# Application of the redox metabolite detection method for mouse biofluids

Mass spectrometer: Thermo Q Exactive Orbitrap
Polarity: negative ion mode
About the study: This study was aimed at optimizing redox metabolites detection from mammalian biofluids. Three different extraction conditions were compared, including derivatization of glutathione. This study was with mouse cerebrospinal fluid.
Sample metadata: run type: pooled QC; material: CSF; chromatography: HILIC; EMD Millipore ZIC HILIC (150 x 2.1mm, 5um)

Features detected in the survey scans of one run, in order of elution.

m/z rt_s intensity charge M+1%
100.012 603 7.4e4 - -
128.997 603 6.5e4 - -
365.011 603 6.3e4 1 9
233.007 603 4.6e4 - -
283.007 603 4.1e4 - -
358.994 605 9.7e4 - -
164.057 606 3.5e5 - -
191.010 606 1.3e5 - -
147.036 606 1.3e5 - -
274.104 606 1.0e5 - -
142.999 606 9.7e4 - -
147.024 606 9.3e4 - -
306.968 606 9.0e4 - -
337.041 606 7.7e4 - -
382.965 606 4.4e4 - -
219.015 606 3.5e4 - -
355.052 606 3.3e4 - -
637.050 607 8.7e4 - -
427.011 607 4.8e4 - -
257.981 608 5.6e5 1 23
245.971 608 4.8e5 1 11
83.014 608 4.6e5 - -
405.029 608 4.4e5 1 31
71.014 608 3.9e5 - -
425.003 608 3.7e5 - -
368.009 608 3.7e5 - -
393.049 608 3.6e5 - -
426.938 608 3.2e5 - -
402.061 608 3.0e5 1 26
502.980 608 2.9e5 - -
119.035 608 2.8e5 - -
128.035 608 2.1e5 - -
443.014 608 2.0e5 - -
363.038 608 2.0e5 - -
259.984 608 1.9e5 - -
294.994 608 1.7e5 - -
374.042 608 1.6e5 - -
520.991 608 1.5e5 1 23
580.956 608 1.5e5 - -
420.072 608 1.5e5 1 29
